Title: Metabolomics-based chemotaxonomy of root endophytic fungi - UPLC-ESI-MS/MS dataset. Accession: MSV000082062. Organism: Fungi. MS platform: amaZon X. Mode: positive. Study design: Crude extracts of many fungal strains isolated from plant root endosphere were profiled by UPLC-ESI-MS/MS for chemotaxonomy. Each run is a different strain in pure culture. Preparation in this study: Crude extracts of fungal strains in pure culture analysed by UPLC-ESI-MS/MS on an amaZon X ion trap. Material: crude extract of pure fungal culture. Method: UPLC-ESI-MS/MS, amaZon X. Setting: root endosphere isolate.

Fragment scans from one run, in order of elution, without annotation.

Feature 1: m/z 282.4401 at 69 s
109.1144	127
111.1431	140
121.0697	115
135.1036	159
137.1292	91
138.9583	82
149.0148	194
163.0996	90
177.1305	130
184.1704	77
191.2173	120
195.1922	82
205.1497	195
219.9868	86
220.8092	74
221.0196	152
221.9389	138
240.1486	94
245.2128	108
247.2296	999
248.1850	162
249.0219	339
250.0189	118
263.1646	506
264.1896	192
265.1824	901
266.1965	108
276.9006	73

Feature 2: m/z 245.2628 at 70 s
103.0843	123
117.9281	173
120.0548	415
131.0555	129
144.1862	101
151.0444	108
155.9621	97
181.0285	81
184.9941	102
187.2017	88
197.1789	98
198.0258	120
198.8654	113
200.2102	108
201.0530	106
203.0020	438
205.8654	87
212.9822	170
215.1570	91
216.1255	151
217.0468	699
218.0838	151
224.9662	244
226.1150	421
227.0758	999
227.7475	105
228.1664	70
243.0533	201

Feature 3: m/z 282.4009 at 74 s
107.1022	75
109.0970	127
121.1177	103
123.0726	130
125.1016	97
135.0920	141
137.1301	93
149.1047	402
151.0745	72
163.1532	242
177.1941	179
184.1650	92
187.0508	99
191.1149	187
198.0989	113
205.0415	97
221.9161	106
245.2486	139
246.1747	138
247.2061	999
248.2562	75
249.0620	373
263.0781	365
263.2417	88
264.0504	278
265.2080	883
266.0636	84
266.3110	71

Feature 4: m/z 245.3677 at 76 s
120.0585	728
121.1156	59
152.0844	81
156.1450	127
159.9899	58
171.9414	72
175.0844	61
182.8968	55
197.0532	59
198.1481	125
198.9768	98
200.1164	92
203.0332	112
207.9284	111
209.8970	68
213.8032	114
214.9903	59
215.2470	49
217.0659	999
222.8918	53
223.0856	95
224.0804	54
225.0774	151
225.9930	492
226.8069	108
227.1105	324
228.1119	116
236.0125	207

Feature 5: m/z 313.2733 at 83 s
109.0915	615
123.0129	444
135.1268	261
137.1268	537
139.1327	207
149.9544	176
151.0847	204
173.1873	313
219.2362	175
221.2073	308
237.1807	373
242.8964	208
252.0660	179
253.1849	189
257.1410	584
266.2113	174
267.9971	283
273.7405	185
280.1920	289
281.0787	279
282.1017	210
285.1363	287
293.0538	254
294.1143	569
294.9941	999
295.6815	193
296.0469	836
297.0453	252

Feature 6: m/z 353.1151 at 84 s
158.9280	149
185.0124	159
198.9636	305
199.9281	265
208.1153	216
218.9599	169
224.0842	168
239.0849	230
265.0844	172
274.3027	153
294.1915	191
299.1445	186
306.8989	188
307.0854	619
308.0458	456
310.0076	160
316.9686	218
318.0985	326
319.1163	330
319.9164	168
322.1853	244
323.0746	413
329.0540	160
333.0756	497
334.0716	999
335.0849	824
336.0233	781
339.2768	155

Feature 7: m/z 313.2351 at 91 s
103.1131	165
109.0897	460
123.0756	781
148.1123	165
149.9644	708
150.9861	236
157.9907	181
163.0891	337
208.9906	268
224.0226	157
237.1042	560
239.0415	193
248.1110	174
249.1776	173
251.9937	475
257.2245	290
266.9324	193
268.2587	171
276.9839	191
280.0150	221
282.0521	152
292.8377	184
293.1689	705
294.0997	999
295.1753	384
296.0550	578
297.2739	220
307.9280	177

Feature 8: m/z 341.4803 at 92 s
103.0714	213
109.1005	234
135.0411	232
222.0844	212
230.0532	323
233.9907	195
264.9391	216
267.1191	409
281.0445	964
281.9828	273
282.2576	999
285.2411	453
286.9279	190
288.7727	212
292.0036	371
297.0571	390
299.1418	299
299.7834	243
307.0328	549
308.0800	349
308.9547	313
310.9809	206
311.1809	210
321.0294	247
321.8080	259
322.2208	658
323.3608	562
324.0213	874

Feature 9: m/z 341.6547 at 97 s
110.9306	148
112.8806	119
123.1001	163
165.1066	259
207.0218	97
221.1781	151
227.9595	110
268.3029	91
270.1395	152
271.1788	221
281.1066	172
282.2542	999
285.2200	264
297.0474	115
300.9512	176
305.8931	179
307.0856	364
308.9881	199
311.0155	278
312.0694	358
312.3052	114
319.0013	108
322.0771	431
322.2798	114
323.0316	129
323.9606	108
324.1442	118
325.1435	150

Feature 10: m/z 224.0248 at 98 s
115.9905	277
119.0276	999
138.1468	179
149.0529	283
152.1156	304
154.9283	236
159.1156	323
162.9935	247
165.0803	477
165.9280	171
176.9618	594
178.1269	585
179.1699	393
181.8357	308
193.2095	470
194.0816	458
200.8969	506
201.9908	286
203.9053	732
205.1117	633
206.0054	420
208.8654	761
220.9274	190

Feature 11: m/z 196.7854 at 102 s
116.9283	316
135.0082	308
138.9592	309
167.0526	214
170.0837	198
175.0215	189
176.8296	427
178.1129	999
178.8028	412
179.2078	21
193.9286	537

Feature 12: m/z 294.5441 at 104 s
112.0938	266
136.0760	178
137.0025	209
147.0181	152
168.0219	226
182.0891	259
183.0063	205
196.1175	211
210.1465	143
216.0437	177
233.1083	203
233.9677	182
234.9503	289
235.8658	208
247.0853	440
249.0076	197
251.8967	144
258.0765	249
265.1555	259
267.3345	327
271.3348	286
272.9596	173
274.7191	142
275.1403	999
275.9905	689
276.9825	270
277.2257	382
292.2734	177

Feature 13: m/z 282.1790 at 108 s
109.1249	61
123.1465	73
135.1097	124
137.1536	87
139.1165	83
142.1529	80
149.1122	155
163.0803	220
165.1207	83
167.0820	62
177.1426	200
179.0300	77
179.9971	99
191.1487	92
193.1983	95
195.1817	78
205.0016	126
206.1224	67
219.9962	63
222.0165	70
245.2076	111
247.1901	815
248.0964	244
249.0893	257
249.9985	62
263.1751	260
264.0543	159
265.2486	999

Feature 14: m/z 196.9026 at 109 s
135.0832	999
150.9272	175
169.0821	111
176.7971	515
176.9951	190
177.9923	633
178.1803	413
179.1735	77
183.8640	96
184.9594	352
195.0114	32
195.2409	554

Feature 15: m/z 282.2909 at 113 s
107.0858	207
109.0439	100
114.0770	116
121.0455	272
123.1111	214
125.0952	140
135.0734	164
137.1340	104
149.1001	201
151.0895	131
153.0701	83
163.1641	154
164.1093	80
177.1718	118
180.0677	243
191.1048	133
205.0721	158
220.0061	127
221.0270	132
222.0293	89
234.0905	79
247.1738	999
248.1504	125
248.9979	159
262.1573	90
263.1882	254
264.0574	94
265.1828	875

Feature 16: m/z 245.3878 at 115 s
102.0532	56
112.1149	52
117.0534	56
120.0945	551
130.0902	70
131.1362	73
143.9590	59
154.0842	70
163.0533	147
165.8966	68
169.9905	70
185.0739	76
189.0725	102
199.0756	220
200.0844	197
212.0451	180
216.1465	48
217.0452	999
217.9594	66
225.0003	102
225.9540	485
226.9762	226
227.1940	50
227.7404	70
228.0472	103

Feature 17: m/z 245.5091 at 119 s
120.0374	999
120.1592	122
120.9588	98
127.0845	107
136.0848	83
142.0532	82
154.0779	138
159.1155	243
164.1117	151
168.0844	124
169.9590	101
172.0984	324
188.2094	161
196.1155	124
199.0960	150
200.8668	188
203.8026	133
211.9292	439
212.1476	93
212.9909	88
217.0304	720
217.2050	277
218.0532	107
220.2089	91
226.0243	428
227.0246	392
227.8924	243
229.0016	278

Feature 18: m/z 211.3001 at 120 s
100.0500	270
127.0844	279
131.0532	310
135.1436	999
149.0739	364
150.9906	182
161.0843	406
165.9588	153
167.1443	226
168.9278	251
174.8658	382
179.0844	165
181.0609	894
190.8325	283
191.0223	270
192.2430	234
193.1718	137
193.8969	182

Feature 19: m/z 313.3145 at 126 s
109.0534	569
111.0646	247
123.0606	461
151.0908	264
153.1186	247
165.1160	284
175.0555	253
221.9642	234
235.9593	398
239.1951	569
252.0531	261
258.1711	323
264.0217	281
264.9454	248
268.0512	474
277.1780	333
280.0137	362
281.0700	332
282.0572	529
285.1469	407
292.9913	236
293.2053	255
294.0038	999
294.2117	478
295.0890	998
296.0435	673
296.8680	305
297.0588	292

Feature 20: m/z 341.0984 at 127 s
109.1438	426
136.9934	309
142.9907	281
165.0842	258
173.1157	211
178.0215	261
183.0289	329
203.9907	242
212.0776	548
247.1734	240
250.1157	198
256.9663	247
265.3289	263
268.2339	208
275.8974	281
279.1007	259
280.0855	208
281.1605	705
281.9837	201
304.2177	308
305.1956	533
310.0701	354
312.0783	249
321.0532	658
322.1259	999
323.2313	484
325.0470	416
335.0965	215

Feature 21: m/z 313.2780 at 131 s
111.0589	184
123.0931	355
136.0883	303
139.0842	281
153.0932	157
161.9906	145
163.1066	153
195.0042	182
202.9493	244
220.0807	410
224.1071	163
234.9597	151
236.1544	153
237.1410	416
239.2395	324
250.1819	147
251.8586	495
253.0200	299
257.1481	404
258.2550	225
264.1469	179
279.0978	355
293.0868	410
294.0190	999
295.0487	646
295.9193	431
296.1767	370
297.9322	149

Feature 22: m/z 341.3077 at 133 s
109.0504	548
142.0530	264
165.1048	238
215.9636	220
220.9777	267
243.1233	553
248.9814	247
265.1346	266
279.9277	263
282.0166	571
282.2894	472
285.1361	430
294.8417	425
295.0904	306
299.1831	230
302.3565	723
308.9275	268
312.1185	490
321.2569	467
322.0441	939
322.3235	492
322.8693	239
323.0575	999
323.2108	630
323.9268	405
330.9919	215
338.9174	233
339.3384	361

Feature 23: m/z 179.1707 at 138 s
148.0219	23
149.1152	16
157.9606	33
158.9161	999
159.9849	119
161.0300	126
176.0831	41
176.8656	88

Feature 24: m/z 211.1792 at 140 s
109.0197	54
125.0841	64
131.0810	206
133.0967	104
134.0529	383
140.8965	247
151.0843	408
155.1425	449
164.0209	69
166.0839	157
166.9283	296
167.1341	65
168.9595	285
174.9274	174
181.1266	179
182.1763	64
183.0527	192
190.8969	412
191.1724	69
191.9279	232
192.1419	547
192.9997	999
193.9136	397
194.9591	312

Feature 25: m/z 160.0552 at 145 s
107.0531	435
114.9903	999
131.0175	42
135.9161	21
139.9649	158
141.0055	292
141.9264	964

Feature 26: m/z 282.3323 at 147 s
109.1050	88
121.0031	70
123.1431	85
128.0867	63
136.0922	56
149.1678	129
153.0825	73
154.0832	69
163.1333	160
164.1349	56
165.1534	145
177.1340	145
180.0515	60
181.0077	117
191.1259	73
205.0811	238
221.0845	65
239.1509	70
240.2865	53
245.2248	150
246.2231	89
247.1428	999
248.2346	149
249.0406	342
263.0992	325
264.0957	76
265.2235	688
266.2912	112

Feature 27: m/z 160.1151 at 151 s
108.0533	98
114.9390	999
115.8946	430
118.1151	122
140.0530	241
140.9170	309
141.8539	367
157.8658	93

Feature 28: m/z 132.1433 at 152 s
113.9542	999

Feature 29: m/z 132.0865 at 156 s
113.0491	999
113.8933	78

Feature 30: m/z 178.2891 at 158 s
120.1151	12
131.9990	48
137.0027	14
157.9282	112
158.9458	698
160.0275	999
161.0393	39
